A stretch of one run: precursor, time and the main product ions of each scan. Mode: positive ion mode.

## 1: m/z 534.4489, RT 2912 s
227.199   10; 328.403   42; 348.335   13; 423.144   14; 476.567   10; 479.220   67; 498.507   21; 499.426   11; 516.505   100; 517.510   50

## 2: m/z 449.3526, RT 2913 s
99.112   25; 141.114   91; 142.129   68; 143.133   18; 289.065   41; 290.169   99; 291.159   100; 308.205   22; 309.253   30; 431.401   73

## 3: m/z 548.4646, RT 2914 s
225.165   8; 227.248   8; 457.466   11; 476.493   5; 488.460   9; 493.314   41; 512.599   9; 529.774   10; 530.512   100; 531.447   50

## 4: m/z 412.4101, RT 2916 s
90.054   5; 189.015   7; 301.139   24; 326.341   6; 338.375   10; 352.390   5; 356.388   4; 382.404   6; 393.426   10; 394.403   100

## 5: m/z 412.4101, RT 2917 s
123.111   3; 167.198   3; 301.219   5; 356.423   4; 376.758   4; 377.385   33; 394.465   100; 395.400   25

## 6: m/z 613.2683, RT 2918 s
239.238   36; 339.998   17; 595.234   12; 596.238   100

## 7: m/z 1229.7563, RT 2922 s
255.254   52; 362.311   65; 841.267   71; 1026.597   58; 1127.709   44; 1178.420   51; 1184.094   100; 1194.062   40; 1212.999   61; 1229.753   45

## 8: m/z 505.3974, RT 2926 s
111.124   6; 123.069   6; 351.413   8; 393.103   6; 449.370   31; 459.562   7; 461.296   6; 469.475   6; 487.443   100; 488.497   17

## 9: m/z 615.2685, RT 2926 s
239.254   30; 240.267   8; 241.301   7; 340.092   6; 341.289   10; 342.070   7; 596.518   12; 597.535   30; 598.273   100; 607.326   3

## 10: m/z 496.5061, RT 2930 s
439.378   4; 440.306   15; 441.221   4; 451.489   5; 461.408   4; 478.532   37; 479.438   100

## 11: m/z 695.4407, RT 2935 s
419.276   7; 475.331   10; 565.483   3; 583.391   11; 621.445   5; 639.448   100; 647.512   63; 677.587   8

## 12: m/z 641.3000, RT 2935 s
95.085   10; 172.076   7; 183.982   6; 300.833   7; 340.005   12; 442.922   6; 473.282   10; 529.343   98; 582.448   7; 585.406   100

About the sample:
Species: Homo sapiens
Mass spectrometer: LTQ Orbitrap Velos
Study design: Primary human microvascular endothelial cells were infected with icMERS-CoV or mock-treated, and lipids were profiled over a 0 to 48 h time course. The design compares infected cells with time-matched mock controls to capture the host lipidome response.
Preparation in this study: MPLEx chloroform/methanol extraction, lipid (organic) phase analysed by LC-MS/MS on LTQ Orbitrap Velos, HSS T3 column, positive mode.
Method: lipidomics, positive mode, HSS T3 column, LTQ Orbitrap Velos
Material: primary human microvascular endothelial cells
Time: 12 h
Treatment: icMERS-CoV infection
Extract: MPLEx chloroform phase (lipids)
Data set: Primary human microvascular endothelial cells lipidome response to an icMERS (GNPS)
